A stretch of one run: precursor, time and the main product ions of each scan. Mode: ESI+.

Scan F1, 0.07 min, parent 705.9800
602.0235:164 622.0280:61 644.0112:999 645.0071:99 685.9727:61 705.9814:262

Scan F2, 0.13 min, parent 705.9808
602.0245:266 644.0125:999 645.0325:80 646.0229:49 685.9724:81 705.9790:248

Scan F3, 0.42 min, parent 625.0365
331.9563:12 393.9701:25 413.9771:16 415.9749:13 455.9881:20 475.9943:25 477.9897:43 540.0054:113 541.0071:16 558.0173:36 622.0289:999 623.0314:168

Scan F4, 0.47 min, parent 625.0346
331.9544:11 393.9717:23 413.9771:15 415.9734:13 455.9883:23 475.9940:27 477.9897:44 540.0071:117 541.0073:17 558.0165:35 622.0287:999 623.0319:182

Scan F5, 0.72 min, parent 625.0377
331.9562:13 393.9702:25 413.9776:14 415.9726:15 455.9878:24 475.9937:26 477.9907:44 540.0067:118 541.0082:15 558.0166:37 622.0289:999 623.0318:181

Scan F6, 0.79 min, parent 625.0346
289.9442:11 331.9546:19 351.9606:13 393.9722:28 413.9787:17 415.9722:20 455.9891:27 475.9943:29 477.9906:49 540.0065:130 541.0078:18 558.0179:42 622.0288:999 623.0314:170

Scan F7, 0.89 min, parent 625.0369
331.9543:15 393.9715:24 413.9770:18 415.9737:16 455.9891:19 475.9945:28 477.9898:45 540.0069:125 541.0068:14 558.0168:40 622.0290:999 623.0320:176

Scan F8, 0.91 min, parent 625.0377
331.9530:15 351.9602:11 393.9694:22 413.9781:16 415.9734:16 455.9879:21 475.9947:23 477.9889:45 540.0066:122 541.0088:15 558.0173:35 622.0290:999 623.0321:181

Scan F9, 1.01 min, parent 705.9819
540.0075:50 582.0276:53 602.0194:156 644.0139:999 645.0179:135 705.9782:269

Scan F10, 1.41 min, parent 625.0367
331.9540:12 393.9716:25 413.9770:16 415.9729:13 455.9880:24 475.9942:23 477.9901:39 540.0067:117 541.0078:16 558.0173:36 622.0290:999 623.0321:176

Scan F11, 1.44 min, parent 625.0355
331.9550:13 393.9726:24 413.9781:16 415.9733:14 455.9889:19 475.9943:24 477.9899:45 540.0067:118 541.0096:14 558.0185:37 622.0290:999 623.0327:176

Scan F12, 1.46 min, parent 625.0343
331.9532:12 393.9710:27 413.9765:15 415.9738:15 455.9881:20 475.9952:25 477.9894:36 540.0062:111 541.0083:15 558.0177:35 622.0291:999 623.0319:180

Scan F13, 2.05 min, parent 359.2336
100.1126:32 202.1030:42 209.1641:82 210.1635:28 211.1101:43 237.1425:258 246.1489:999 247.1512:49 249.1582:66 265.1233:339 266.1251:68 283.1350:265 284.1282:32 301.1453:211 311.1281:92 329.1345:34

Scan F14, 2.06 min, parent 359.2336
100.1133:70 142.0681:29 191.1588:32 202.1051:78 209.1680:66 211.1084:92 237.1433:205 246.1489:999 247.1510:48 249.1584:95 265.1242:243 283.1310:268 287.1305:36 301.1444:158 302.1501:29 311.1249:108 312.1357:37 329.1382:81

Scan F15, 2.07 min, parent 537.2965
249.1575:87 265.1227:90 266.1247:20 283.1330:111 284.1342:25 301.1442:157 311.1285:999 312.1327:101 313.1313:58 329.1382:578 330.1423:82 331.1439:19 491.2940:114 492.2880:57 537.2905:25

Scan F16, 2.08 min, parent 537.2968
249.1586:121 265.1230:187 266.1247:32 283.1325:134 284.1321:31 293.1153:17 301.1426:227 302.1447:26 311.1284:999 312.1332:142 313.1354:19 329.1387:602 330.1391:84 491.2909:175 492.2912:25 537.3044:35

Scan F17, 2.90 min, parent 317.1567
234.9550:34 317.1572:999

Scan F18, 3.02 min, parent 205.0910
100.9910:545 113.0369:58 117.0388:179 119.0010:169 124.9906:127 126.0434:306 137.0131:53 139.0511:475 143.0027:108 145.0173:999 161.0104:61 161.0646:552 163.0280:656 181.0389:91 183.0778:278 187.0268:79 189.0427:730 205.0900:166

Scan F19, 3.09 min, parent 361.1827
361.1830:999

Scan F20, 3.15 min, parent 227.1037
100.9915:556 117.0376:63 119.0008:202 124.9923:73 126.0434:162 139.0516:287 145.0172:999 148.0561:62 152.0597:69 161.0648:495 163.0277:652 181.0384:188 183.0783:263 189.0427:851 190.0482:59 205.0904:188 207.0537:450 227.1021:147

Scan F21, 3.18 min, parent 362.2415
362.2412:999

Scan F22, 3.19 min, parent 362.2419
362.2417:999

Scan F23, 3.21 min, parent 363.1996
362.1440:5 362.2412:623 363.0777:5 363.1993:999 363.2432:171

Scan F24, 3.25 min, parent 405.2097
405.2104:999

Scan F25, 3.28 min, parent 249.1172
100.9919:502 113.0351:74 119.0015:177 126.0421:142 139.0522:147 145.0168:824 152.0600:113 161.0648:555 163.0281:635 181.0371:122 183.0773:363 189.0440:999 196.0839:65 205.0899:388 207.0541:534 227.1032:276 233.0694:908 249.1164:258

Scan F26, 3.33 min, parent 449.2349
89.0590:53 133.0857:43 177.0707:53 449.2365:999

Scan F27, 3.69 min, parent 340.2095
73.0294:294 80.0555:160 87.0446:69 89.0604:999 90.0626:61 102.0675:108 115.0766:29 124.0817:75 131.0717:37 133.0864:410 134.0911:37 177.1132:154

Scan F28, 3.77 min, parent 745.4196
744.4091:6 745.2847:6 745.4198:999

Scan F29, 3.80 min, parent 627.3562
406.2189:5 542.0084:17 560.0198:9 624.0348:171 625.0328:26 627.3569:999

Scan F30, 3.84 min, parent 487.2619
89.0609:15 133.0871:41 233.0679:24 261.1314:23 305.1602:20 349.1806:26 361.1834:13 393.2117:52 394.2148:15 405.2083:24 437.2355:54 462.2411:28 462.7408:12 481.2637:46 484.2521:140 484.7555:130 485.2585:45 487.2618:999

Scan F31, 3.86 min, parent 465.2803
89.0608:271 133.0860:126 177.1111:73 204.0088:45 210.1465:53 227.1781:98 343.3126:50 428.1494:45 428.2298:999 428.7321:716 429.2314:244 429.7269:87 444.1994:64

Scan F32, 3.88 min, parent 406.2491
73.0286:235 80.0543:136 87.0448:108 89.0608:999 90.0652:84 102.0676:438 111.0733:76 117.0880:55 124.0821:98 131.0729:66 133.0851:721 134.0899:62 146.0903:57 155.0973:52 177.1123:124

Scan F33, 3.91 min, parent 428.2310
73.0292:321 80.0550:237 87.0448:116 89.0603:999 90.0639:99 102.0674:231 111.0739:53 115.0761:31 117.0916:76 124.0811:283 131.0697:46 133.0862:860 134.0898:40 146.0944:58 155.1008:39 177.1122:308 178.1142:48 428.2332:60

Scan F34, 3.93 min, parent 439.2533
73.0298:78 89.0605:892 102.0669:82 124.0796:83 133.0859:999 134.0895:37 144.0773:119 155.0997:71 166.0899:68 177.1119:419 178.1172:42 199.0932:48 221.1368:82 287.1456:35 331.1740:38 375.1940:37 435.2284:58 437.2380:66

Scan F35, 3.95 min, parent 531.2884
89.0614:19 305.1590:15 349.1835:11 350.1879:11 393.2124:18 405.2097:13 437.2360:28 438.2440:8 449.2341:9 481.2605:21 482.2727:9 493.2663:12 507.2732:8 525.2828:18 528.2781:107 528.7804:51 529.2825:32 531.2881:999

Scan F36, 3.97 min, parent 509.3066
87.0441:46 89.0608:113 133.0848:85 472.2574:999 472.7605:544 473.2599:173 473.7624:105

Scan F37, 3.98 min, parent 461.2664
73.0298:106 80.0560:68 89.0606:899 102.0675:200 131.0719:59 133.0863:999 134.0884:96 144.0785:169 177.1119:647 178.1191:108 199.0953:56 221.1370:158 261.1310:66 347.1643:57 375.1975:63 378.2034:55 391.1910:64 435.2151:67

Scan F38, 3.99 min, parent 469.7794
89.0601:333 102.0667:204 124.0820:322 133.0876:999 144.0775:80 146.0939:99 177.1102:149 196.0853:161

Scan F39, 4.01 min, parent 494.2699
89.0603:32 133.0861:36 144.0770:13 166.0888:8 177.1135:20 221.1405:8 491.2616:32 491.7620:28 492.2649:12 494.2697:999

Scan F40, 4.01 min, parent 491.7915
87.0452:83 89.0604:860 131.0683:60 133.0863:999 144.0776:375 166.0901:274 177.1119:535 178.1147:85 196.0843:65 207.0549:56 221.1387:160 240.1130:89 243.1216:63 251.0811:61 391.1944:84 463.2507:57 469.2441:149 479.2479:58

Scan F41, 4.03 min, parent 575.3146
89.0606:27 133.0861:21 177.1113:11 305.1578:8 349.1831:12 393.2105:9 437.2352:19 449.2348:7 481.2624:19 493.2599:8 525.2900:21 537.2850:16 569.3147:13 572.3047:80 572.8074:50 573.3116:20 573.8094:6 575.3144:999

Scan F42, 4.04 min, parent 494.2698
73.0290:135 80.0540:110 87.0458:78 89.0597:537 90.0631:34 102.0684:210 124.0816:200 131.0696:29 133.0864:671 134.0891:81 146.0954:65 155.0991:39 177.1121:219 178.1137:29 193.0506:34 196.0840:31 221.1373:41 494.2683:999

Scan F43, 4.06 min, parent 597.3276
89.0604:23 133.0862:24 177.1113:6 349.1827:10 393.2102:9 405.2079:6 437.2376:17 481.2624:16 493.2648:7 525.2877:19 537.2888:10 569.3146:15 581.3204:8 594.3190:65 594.8217:37 595.3236:22 595.8257:6 597.3274:999

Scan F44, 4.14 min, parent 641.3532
89.0606:20 133.0853:27 177.1119:15 349.1848:7 393.2081:9 437.2367:15 481.2623:19 525.2893:13 537.2849:7 569.3159:19 581.3158:10 613.3436:12 625.3399:7 638.3447:42 638.8470:28 639.3461:11 639.8517:8 641.3533:999

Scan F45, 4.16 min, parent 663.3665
89.0603:22 133.0859:29 166.0900:6 177.1120:12 393.2106:13 437.2371:12 481.2630:16 493.2627:6 525.2891:19 569.3137:17 581.3141:11 613.3393:12 625.3402:10 657.3705:7 660.3566:47 660.8615:38 661.3613:15 663.3665:999

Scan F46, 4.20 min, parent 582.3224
89.0594:58 102.0665:42 124.0820:80 133.0849:167 134.0911:27 144.0779:51 146.0947:65 155.0993:57 177.1145:54 464.9178:36 558.0237:30 579.3164:31 582.3235:999

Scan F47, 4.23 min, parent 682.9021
87.0448:104 89.0607:637 90.0631:51 101.0612:101 102.0677:46 124.0819:35 131.0712:64 133.0863:999 134.0899:64 145.0870:115 146.0912:29 155.0982:29 175.0972:39 177.1130:229 189.1166:28 221.1392:41 371.2305:35 613.3427:29

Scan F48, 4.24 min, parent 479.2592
89.0603:228 133.0854:196 144.0757:64 177.1124:126 189.0419:74 233.0672:108 251.0809:44 277.0969:109 393.2037:76 405.2099:88 437.2357:100 449.2339:115 450.2431:54 476.3208:113 477.2525:270 479.2580:999

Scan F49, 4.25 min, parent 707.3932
89.0602:117 131.0723:18 133.0859:247 134.0903:17 144.0776:24 145.0867:17 177.1135:93 265.1669:13 481.2616:17 525.2833:16 569.3189:32 613.3357:24 644.0128:22 657.3663:22 704.3867:60 704.8875:43 705.3817:15 707.3935:999

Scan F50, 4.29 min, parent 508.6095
89.0603:129 133.0866:115 177.1117:83 233.0697:44 349.1828:39 361.1837:31 393.2139:50 405.2095:52 437.2372:70 449.2318:65 463.2469:32 481.2630:82 493.2612:64 506.6036:313 506.9359:203 508.6092:999

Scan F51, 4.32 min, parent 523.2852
89.0605:155 133.0873:116 144.0775:33 177.1143:57 221.1371:35 233.0739:27 277.0964:34 393.2082:37 437.2369:48 449.2369:50 481.2628:76 493.2623:65 506.6022:26 521.2789:220 521.6115:138 523.2850:999

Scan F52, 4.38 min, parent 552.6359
89.0606:288 102.0678:63 124.0803:36 133.0866:253 144.0770:38 177.1123:134 221.1392:38 277.0941:42 437.2374:65 449.2318:60 481.2623:105 493.2564:45 525.2903:130 526.2876:60 537.2849:58 550.6291:202 550.9619:175 552.6364:999

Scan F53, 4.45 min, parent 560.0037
89.0593:100 124.0817:80 133.0847:184 215.1288:999 216.1293:109 231.0191:76 233.0674:100 259.1565:137 303.1767:153 425.1617:506 426.1692:106 431.1770:526 432.1856:126 467.1465:178 493.1481:378 519.0912:80 523.3175:92

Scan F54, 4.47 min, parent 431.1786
124.9377:143 185.1155:42 287.0635:122 288.0664:11 425.1615:7 431.1784:999

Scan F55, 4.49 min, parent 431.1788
124.9378:166 142.9474:8 185.1152:47 287.0636:149 288.0665:11 431.1785:999

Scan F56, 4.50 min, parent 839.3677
425.1614:94 431.1801:999 432.1801:277 822.7985:44 839.3677:140

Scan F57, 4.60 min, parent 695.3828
695.3822:999

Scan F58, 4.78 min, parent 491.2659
125.0948:59 140.0672:51 215.1284:165 491.2660:999

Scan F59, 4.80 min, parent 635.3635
80.9473:40 89.0612:45 133.0836:33 199.1319:45 215.1275:60 463.2520:39 632.3553:41 633.4004:154 635.3619:999

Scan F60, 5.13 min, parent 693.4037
158.9652:43 213.1491:106 691.3864:51 693.4034:999

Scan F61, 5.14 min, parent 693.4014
213.1477:156 214.1494:54 693.4024:999

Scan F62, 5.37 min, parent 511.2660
120.9648:49 171.0999:219 251.0655:999 252.0702:57 253.0735:54 265.0818:98 381.1670:391 382.1694:128 467.1909:243 468.2032:53 509.2469:186 511.2659:284

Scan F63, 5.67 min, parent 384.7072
81.0704:39 95.0863:155 121.0277:101 137.1326:215 138.1357:63 148.0391:226 149.0233:999 150.0269:171 154.1582:46 165.0657:60 166.0476:118 167.0530:52 225.1133:40 284.1606:95 296.0546:49 302.1736:46

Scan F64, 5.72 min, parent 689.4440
288.9245:21 323.2601:57 687.4279:64 689.4441:999

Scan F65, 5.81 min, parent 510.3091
113.0956:71 149.1299:54 159.1207:63 279.2337:81 323.2614:126 508.2956:114 508.7956:70 510.3076:999

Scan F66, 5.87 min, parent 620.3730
289.9454:58 291.9381:36 311.9467:38 331.9530:93 351.9590:70 353.9545:47 393.9715:174 395.9679:43 413.9780:140 415.9722:108 455.9861:178 457.9849:67 475.9925:225 477.9893:393 478.9858:42 540.0062:999 541.0123:112 558.0173:322

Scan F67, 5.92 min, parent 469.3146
164.9227:25 171.0615:82 259.1146:405 260.1181:39 261.1296:43 365.2661:22 401.2191:33 467.2994:107 469.3138:999

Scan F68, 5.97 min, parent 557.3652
149.0216:26 215.0891:92 216.9250:26 225.1498:28 259.1165:184 261.1306:39 303.1418:88 347.1712:88 365.2606:34 554.3318:45 555.3450:219 557.3663:999

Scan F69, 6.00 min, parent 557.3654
131.0711:37 158.9632:53 257.1354:32 259.1146:49 303.1428:32 323.2560:43 554.3354:189 554.8401:158 555.3483:999 555.8463:32 557.3680:440

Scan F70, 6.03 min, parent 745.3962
323.2561:12 745.3934:999

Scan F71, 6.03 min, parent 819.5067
226.9488:39 323.2576:34 767.3867:59 779.3809:47 815.4725:56 816.4808:56 817.4170:33 817.4735:61 819.5075:999

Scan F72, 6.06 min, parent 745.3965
745.3941:999

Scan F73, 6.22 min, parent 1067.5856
137.1331:21 154.1588:24 301.1972:30 302.1771:58 448.2238:54 449.2159:78 466.2375:77 584.3414:22 601.3710:34 602.3586:228 603.3677:74 748.3979:54 749.4102:53 766.4197:82 767.4323:35 902.5238:23 903.5453:25 1067.5835:999

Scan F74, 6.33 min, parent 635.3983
133.0817:35 323.2580:34 427.2005:30 612.0213:39 633.3651:34 635.3977:999

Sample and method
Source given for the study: Marine Sediment
Acquired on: impact
Material: marine reef sediment
Method: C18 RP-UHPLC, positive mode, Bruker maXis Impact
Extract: 50% methanol
Dataset: SEED Sediment Samples Dec 2018
Keywords: Marine Sediment, Reef, Soil
Repository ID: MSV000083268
